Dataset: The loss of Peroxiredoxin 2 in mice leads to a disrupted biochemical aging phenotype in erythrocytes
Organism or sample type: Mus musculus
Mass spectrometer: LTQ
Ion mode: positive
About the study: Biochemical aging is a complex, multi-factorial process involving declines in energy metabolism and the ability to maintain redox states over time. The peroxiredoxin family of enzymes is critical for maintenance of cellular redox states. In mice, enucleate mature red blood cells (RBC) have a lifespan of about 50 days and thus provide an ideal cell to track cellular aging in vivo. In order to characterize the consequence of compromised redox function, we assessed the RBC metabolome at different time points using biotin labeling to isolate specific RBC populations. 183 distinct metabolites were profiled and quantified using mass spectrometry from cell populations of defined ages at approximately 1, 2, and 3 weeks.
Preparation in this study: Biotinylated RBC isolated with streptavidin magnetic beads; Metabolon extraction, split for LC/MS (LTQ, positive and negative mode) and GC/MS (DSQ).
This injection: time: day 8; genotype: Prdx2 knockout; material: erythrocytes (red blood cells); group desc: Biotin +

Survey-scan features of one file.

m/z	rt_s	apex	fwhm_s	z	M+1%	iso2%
738.5	329	2.9e4	2	-	-	-
352.3	329	2.8e4	7	-	-	-
672.2	329	2.8e4	6	-	-	-
724.6	329	2.6e4	2	-	-	-
739.7	329	2.6e4	4	-	-	-
718.9	329	2.5e4	2	-	-	-
160.4	329	2.5e4	3	-	-	-
712.9	329	2.2e4	4	-	-	-
882.5	329	2.1e4	3	-	-	-
562.4	329	2.0e4	2	-	-	-
807.2	329	1.9e4	5	-	-	-
792.6	329	1.8e4	3	-	-	-
867.1	329	1.4e4	5	-	-	-
321.2	329	5.6e4	4	-	-	-
517.4	329	3.7e4	4	-	-	-
483.2	329	3.7e4	2	-	-	-
310.2	329	3.4e4	2	-	-	-
720.0	329	3.4e4	5	-	-	-
721.7	329	3.0e4	7	-	-	-
672.7	329	2.7e4	6	-	-	-
510.2	329	2.6e4	3	-	-	-
287.2	329	2.4e4	9	-	-	-
783.4	329	2.2e4	3	-	-	-
751.8	329	1.9e4	3	-	-	-
662.6	329	1.8e4	2	-	-	-
118.2	329	1.5e4	5	-	-	-
275.3	329	1.4e4	3	-	-	-
393.2	330	3.1e4	2	-	-	-
826.8	330	2.7e4	3	-	-	-
805.5	330	2.1e4	3	-	-	-
736.3	330	1.6e4	4	-	-	-
872.3	330	1.4e4	3	-	-	-
575.4	330	1.4e4	3	-	-	-
500.2	330	5.7e4	2	-	-	-
850.5	330	5.0e4	3	-	-	-
165.0	330	4.1e4	15	-	-	-
869.7	330	2.0e4	3	-	-	-
559.7	330	1.5e4	3	-	-	-
692.5	330	1.1e4	3	-	-	-
201.0	330	5.5e4	47	-	-	-
